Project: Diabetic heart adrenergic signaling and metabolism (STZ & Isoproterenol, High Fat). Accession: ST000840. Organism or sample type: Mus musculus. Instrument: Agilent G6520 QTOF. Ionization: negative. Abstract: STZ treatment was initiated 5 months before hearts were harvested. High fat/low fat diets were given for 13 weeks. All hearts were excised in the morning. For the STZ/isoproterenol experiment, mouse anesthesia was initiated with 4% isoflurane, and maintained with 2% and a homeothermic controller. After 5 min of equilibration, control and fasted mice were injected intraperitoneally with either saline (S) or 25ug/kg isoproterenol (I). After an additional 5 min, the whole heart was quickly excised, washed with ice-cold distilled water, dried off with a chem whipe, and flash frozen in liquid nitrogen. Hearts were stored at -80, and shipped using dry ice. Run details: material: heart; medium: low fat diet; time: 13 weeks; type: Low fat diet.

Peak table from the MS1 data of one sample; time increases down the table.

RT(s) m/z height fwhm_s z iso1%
804 312.787 1.5e3 34 - -
804 120.035 8.1e2 20 - -
805 230.907 1.0e3 26 - -
806 368.750 1.5e3 28 - -
806 176.043 8.8e2 21 - -
808 432.726 1.3e3 66 - -
808 192.952 1.2e3 40 - -
809 334.816 9.3e2 36 - -
810 116.961 2.0e3 11 - -
810 487.273 1.4e3 73 - -
810 489.265 1.1e3 45 - -
810 288.800 9.0e2 44 - -
811 214.868 1.0e3 25 - -
812 196.917 9.7e2 8 - -
812 267.067 8.3e2 13 - -
814 296.814 1.5e3 17 - -
814 862.511 1.3e3 6 - -
814 270.845 1.0e3 29 - -
815 134.893 9.1e2 8 - -
815 174.055 8.1e2 19 - -
818 249.020 9.1e2 9 - -
819 374.767 9.0e2 20 - -
820 433.286 1.1e3 70 - -
820 196.919 1.0e3 28 - -
821 405.150 1.0e3 42 - -
822 247.038 1.2e3 40 - -
822 284.262 8.0e2 15 - -
823 470.247 9.8e2 46 - -
823 489.273 9.3e2 12 - -
824 112.894 1.1e3 103 - -
825 296.813 1.2e3 15 - -
828 894.578 2.0e3 21 - -
828 228.843 1.3e3 15 - -
829 333.055 1.9e3 8 - -
830 154.913 3.9e3 21 - -
830 154.940 2.8e3 21 - -
830 325.024 9.1e2 25 - -
831 461.259 1.2e3 60 - -
832 249.026 9.5e2 13 - -
832 210.909 8.0e2 9 - -
835 180.948 1.2e3 7 - -
836 489.275 1.0e3 5 - -
838 229.938 1.4e3 9 - -
838 299.881 1.1e3 7 - -
838 283.904 9.7e2 6 - -
838 301.877 9.1e2 5 - -
839 227.942 3.8e3 8 - -
839 225.949 3.7e3 7 - -
839 291.920 2.8e3 6 - -
839 245.912 2.5e3 9 - -
839 307.893 2.3e3 8 - -
839 256.231 1.3e3 48 - -
839 205.959 1.2e3 4 - -
839 275.948 1.1e3 7 - -
839 136.890 8.1e2 23 - -
840 209.975 3.1e3 8 - -
840 346.982 2.6e3 8 - -
840 189.985 2.5e3 9 - -
840 267.957 2.2e3 7 - -
840 251.985 1.6e3 9 - -
840 342.975 1.2e3 7 - -
840 309.026 1.2e3 6 - -
840 379.937 1.2e3 7 - -
840 211.970 1.1e3 9 - -
840 836.523 1.0e3 10 - -
840 436.887 1.0e3 5 - -
840 341.974 8.8e2 5 - -
841 380.930 1.8e3 7 - -
841 474.008 1.8e3 6 - -
841 511.968 1.6e3 6 - -
841 533.951 1.2e3 5 - -
841 517.971 9.3e2 7 - -
841 965.608 8.1e2 10 1 70
842 495.990 1.4e3 6 - -
842 191.981 1.1e3 8 - -
842 531.985 1.0e3 7 - -
843 525.978 2.9e3 5 - -
843 510.005 2.0e3 6 - -
843 394.945 1.8e3 8 1 19
843 547.961 1.7e3 6 - -
843 134.893 1.7e3 31 - -
843 488.023 1.1e3 6 - -
843 585.920 9.6e2 4 - -
843 527.980 7.8e2 7 - -
844 360.995 2.9e3 10 - -
845 539.996 2.8e3 8 - -
845 524.022 2.0e3 8 - -
845 323.041 1.7e3 9 - -
845 546.001 1.4e3 8 - -
845 599.933 1.2e3 5 - -
846 583.959 9.7e2 8 - -
846 541.992 8.4e2 6 - -
847 1067.023 8.2e2 9 - -
847 784.942 8.0e2 4 - -
848 337.056 3.9e3 10 1 12
848 221.972 1.9e3 13 - -
848 979.624 1.2e3 15 - -
848 244.012 9.0e2 9 - -
849 591.965 2.8e3 9 1 26
849 554.008 2.5e3 8 1 25
849 560.017 2.4e3 8 1 25
849 147.154 9.8e2 11 - -
849 359.037 9.8e2 9 - -
849 991.934 9.7e2 122 - -
850 223.990 3.3e3 15 - -
850 613.947 2.3e3 9 - -
850 597.973 2.0e3 8 - -
850 538.035 1.3e3 9 - -
850 798.950 8.5e2 7 - -
851 629.921 1.3e3 9 - -
851 466.914 9.4e2 7 - -
851 687.879 8.0e2 8 - -
852 219.974 3.9e3 14 - -
852 241.956 3.8e3 18 1 16
852 266.000 2.1e3 16 - -
852 464.919 1.8e3 11 - -
852 745.352 1.7e3 11 1 48
852 480.890 1.2e3 9 - -
852 448.943 8.5e2 13 - -
853 259.927 2.9e3 13 - -
853 281.972 2.0e3 16 - -
853 313.897 7.8e2 14 - -
854 305.934 2.4e3 10 - -
854 225.982 1.3e3 10 - -
854 289.961 1.0e3 10 - -
854 297.922 9.4e2 11 - -
854 446.949 8.8e2 9 - -
855 321.908 2.1e3 13 - -
855 315.889 1.1e3 8 - -
855 862.529 7.9e2 15 - -
857 1112.963 8.1e2 19 - -
858 294.816 1.5e3 42 - -
858 156.910 1.3e3 9 - -
858 358.793 8.1e2 32 - -
858 442.126 8.0e2 53 - -
859 419.057 1.0e3 36 - -
860 296.810 8.1e2 11 - -
861 108.900 1.7e3 46 - -
861 256.230 1.2e3 16 - -
861 228.843 9.2e2 27 - -
861 196.918 8.4e2 18 - -
861 212.871 8.3e2 10 - -
862 154.940 3.1e3 22 - -
862 160.058 2.7e3 10 1 17
862 276.848 1.7e3 43 - -
862 238.857 1.5e3 29 - -
862 198.014 1.0e3 6 - -
862 258.917 7.8e2 13 - -
863 441.124 2.1e3 124 - -
863 278.843 1.4e3 39 - -
863 180.948 9.7e2 33 - -
863 893.594 9.4e2 14 - -
864 110.897 1.6e3 39 - -
865 222.882 1.1e3 48 - -
866 292.823 1.1e3 40 - -
866 509.070 1.0e3 11 - -
866 561.024 9.8e2 9 - -
866 310.789 9.7e2 19 - -
866 176.041 9.5e2 68 - -
866 515.277 8.4e2 30 - -
866 472.244 7.8e2 10 - -
867 525.050 2.7e3 10 - -
867 523.069 1.9e3 9 1 18
868 489.268 1.3e3 25 - -
868 722.029 1.2e3 11 - -
869 662.089 2.5e3 11 1 29
869 562.024 2.4e3 9 1 35
869 116.959 1.6e3 91 - -
869 736.020 1.5e3 10 - -
869 738.009 1.4e3 11 1 35
869 134.891 1.2e3 23 - -
870 154.913 3.7e3 20 - -
870 303.226 8.5e2 51 - -
871 256.233 1.3e3 14 - -
871 274.047 8.6e2 33 - -
871 501.255 7.8e2 81 - -
872 358.788 7.7e2 11 - -
873 461.263 1.0e3 12 - -
873 405.148 9.2e2 30 - -
874 256.231 1.2e3 25 - -
874 238.861 1.1e3 13 - -
874 381.086 9.9e2 19 - -
876 419.050 9.0e2 16 - -
876 253.042 8.9e2 8 - -
877 138.938 4.1e3 129 - -
878 154.912 3.5e3 22 - -
878 204.909 2.5e3 91 - -
878 938.986 8.8e2 96 - -
880 60.993 1.7e3 43 - -
881 260.875 1.2e3 43 - -
882 489.262 1.1e3 10 - -
882 145.056 8.9e2 61 - -
883 154.941 3.6e3 22 - -
883 120.035 8.3e2 46 - -
887 210.996 1.3e3 8 - -
889 807.976 2.5e3 777 - -
890 274.050 8.0e2 5 - -
892 513.286 9.1e2 6 - -
895 325.021 1.4e3 40 - -
895 238.858 8.5e2 6 - -
896 515.272 7.8e2 10 - -
897 443.122 1.1e3 73 - -
898 134.893 1.2e3 22 - -
898 488.270 8.3e2 36 - -
900 247.038 1.6e3 47 - -
900 198.950 9.5e2 39 - -
900 383.045 8.3e2 9 - -
901 245.081 3.0e3 12 - -
901 399.024 1.6e3 9 - -
902 156.908 1.1e3 30 - -
903 258.916 1.0e3 39 - -
903 188.899 8.0e2 58 - -
903 263.094 7.8e2 12 - -
906 256.231 1.3e3 45 - -
906 513.289 7.8e2 12 - -
907 276.985 2.4e3 10 - -
907 472.238 8.9e2 18 - -
909 261.013 1.2e3 10 - -
909 249.026 1.0e3 23 - -
909 449.279 1.0e3 55 - -
910 515.277 8.3e2 12 - -
910 463.261 7.8e2 6 - -
912 515.269 1.0e3 12 - -
916 258.034 1.0e3 11 - -
917 274.047 1.3e3 31 - -
920 447.265 9.9e2 93 - -
922 286.904 9.4e2 9 - -
923 272.049 1.6e3 7 - -
924 156.937 8.0e2 10 - -
925 482.999 2.6e3 12 - -
925 289.109 1.9e3 12 - -
925 253.212 8.3e2 27 - -
925 444.229 8.3e2 16 - -
926 467.026 1.9e3 12 - -
926 134.892 1.5e3 54 - -
927 443.126 9.0e2 18 - -
927 520.964 7.9e2 8 - -
928 461.260 1.2e3 15 - -
930 154.939 3.8e3 38 1 16
930 489.267 1.5e3 69 - -
930 470.247 1.4e3 173 - -
930 387.111 1.4e3 11 - -
932 145.058 7.8e2 10 - -
934 828.975 1.6e3 303 - -
934 529.276 9.3e2 33 - -
934 210.924 9.2e2 8 - -
936 274.047 1.2e3 14 - -
936 329.071 7.8e2 9 - -
939 938.985 1.1e3 132 - -
939 513.286 9.7e2 41 - -
939 472.244 9.0e2 26 - -
940 366.007 1.1e3 31 - -
940 388.124 1.0e3 40 - -
941 461.266 1.3e3 56 - -
942 198.949 1.4e3 38 - -
943 242.074 2.4e3 20 - -
943 78.958 1.8e3 16 - -
943 345.071 1.7e3 7 - -
943 515.275 1.0e3 52 - -
943 174.054 7.9e2 77 - -
943 581.352 7.8e2 26 - -
944 345.077 1.9e3 27 - -
944 146.040 1.1e3 61 - -
944 288.061 9.4e2 34 - -
944 463.260 9.2e2 19 - -
944 218.030 8.1e2 19 - -
944 347.082 8.1e2 31 - -
945 488.275 1.1e3 21 - -
945 143.043 9.5e2 34 - -
946 244.054 1.2e3 19 - -
947 96.968 3.0e3 16 - -
947 95.960 1.2e3 16 - -
947 256.230 1.1e3 7 - -
947 834.514 8.5e2 24 - -
948 272.083 4.1e3 27 1 17
948 488.269 9.4e2 68 - -
948 329.069 9.4e2 17 - -
949 182.054 3.7e3 21 - -
949 503.263 1.1e3 74 1 42
949 167.035 1.1e3 15 - -
950 513.282 9.5e2 15 - -
951 122.979 2.5e3 20 - -
951 545.251 2.3e3 12 1 42
951 167.031 9.7e2 26 - -
951 288.906 7.8e2 8 - -
952 280.230 1.6e3 135 - -
952 346.024 9.1e2 9 - -
953 487.274 2.3e3 292 - -
953 234.917 1.1e3 26 - -
954 501.260 8.5e2 24 - -
957 249.029 1.2e3 79 - -
958 122.973 1.6e3 8 - -
959 145.059 1.0e3 28 - -
960 116.957 1.3e3 71 - -
962 274.051 9.7e2 5 - -
962 327.017 8.9e2 13 - -
964 247.037 2.3e3 146 - -
964 325.018 1.9e3 89 - -
964 473.262 9.0e2 32 - -
964 434.289 7.9e2 47 - -
965 513.286 7.8e2 24 - -
967 345.082 1.5e3 115 - -
967 444.233 9.3e2 15 - -
968 693.959 9.7e2 158 - -
968 214.914 8.4e2 5 - -
970 714.150 1.7e3 12 - -
970 463.261 9.4e2 14 - -
970 250.975 8.0e2 6 - -
971 447.260 1.2e3 19 - -
973 603.949 1.5e3 418 - -
973 210.923 1.5e3 36 - -
973 173.956 8.0e2 13 - -
974 145.056 9.1e2 17 - -
974 435.268 8.2e2 15 - -
974 347.081 7.9e2 19 - -
975 249.032 1.0e3 14 - -
978 274.048 1.2e3 15 - -
980 916.450 1.1e3 11 2 81
980 472.244 8.3e2 33 - -
981 78.958 1.9e3 13 - -
981 248.968 1.2e3 102 - -
981 197.963 8.9e2 14 - -
982 194.902 1.2e3 17 - -
982 501.256 7.8e2 15 - -
984 503.267 9.6e2 10 - -
985 234.916 1.5e3 31 - -
985 449.282 1.0e3 37 - -
985 581.356 9.0e2 74 - -
986 307.074 2.7e3 41 - -
987 274.049 1.2e3 15 - -
988 249.028 1.1e3 20 - -
989 441.122 1.0e3 5 - -
989 174.950 9.1e2 42 - -
990 282.246 1.3e3 182 - -
990 173.953 9.9e2 62 - -
990 463.262 8.3e2 13 - -
992 256.231 1.4e3 79 - -
992 513.280 8.8e2 9 - -
996 434.285 8.5e2 22 - -
997 292.888 1.3e3 11 - -
998 434.289 9.8e2 26 - -
999 503.268 1.0e3 22 - -
1001 122.966 1.4e3 75 - -
1002 441.125 1.2e3 40 - -
1002 388.128 8.6e2 17 - -
1003 714.151 2.1e3 19 - -
1003 488.275 9.2e2 42 - -
1004 447.267 1.0e3 43 - -
1004 272.086 9.0e2 8 - -
1006 328.053 1.1e3 27 - -
1007 449.282 1.1e3 28 - -
1007 249.031 8.1e2 7 - -
1009 310.896 9.9e2 21 - -
1010 390.246 8.1e2 68 - -
1011 310.893 9.3e2 15 - -
1014 196.902 9.8e2 20 - -
1015 501.253 8.6e2 7 - -
1016 194.907 1.4e3 42 - -
1016 120.036 7.9e2 97 - -
1021 325.017 1.7e3 53 - -
1021 501.258 8.3e2 68 - -
1021 503.263 7.9e2 13 - -
1026 249.030 9.5e2 36 - -
1026 435.271 8.3e2 34 - -
1027 263.005 7.9e2 10 - -
1029 292.886 1.7e3 38 - -
1032 174.956 9.7e2 17 - -
1032 503.269 8.1e2 10 - -
1032 336.893 8.0e2 5 - -
1033 515.278 8.1e2 31 - -
1033 327.017 8.1e2 30 - -
1034 282.249 9.9e2 19 - -
1035 364.884 9.2e2 40 - -
1039 194.902 1.2e3 7 - -
1039 174.952 1.1e3 36 - -
1041 449.281 1.2e3 36 - -
1045 463.265 9.1e2 49 - -
1045 473.269 8.2e2 30 - -
1048 327.016 7.9e2 26 - -
1050 214.910 1.7e3 75 - -
1050 488.276 8.0e2 11 - -
1051 256.231 1.2e3 115 - -
1051 463.260 1.0e3 17 - -
1051 194.906 1.4e3 45 - -
1052 489.267 1.4e3 32 - -
1054 174.951 1.1e3 10 - -
1057 116.955 1.6e3 63 - -
1059 268.896 9.8e2 74 - -
1060 196.899 1.4e3 45 - -
1060 249.031 9.0e2 17 - -
1062 325.018 1.5e3 7 - -
1062 447.265 1.2e3 134 1 34
1063 463.266 8.3e2 11 - -
1064 345.148 2.1e3 9 1 23
1065 503.266 1.1e3 61 - -
1065 134.891 8.8e2 14 - -
1067 327.014 7.8e2 20 - -
1069 390.238 8.0e2 12 - -
1070 501.261 9.2e2 6 - -
1071 194.905 1.4e3 9 - -
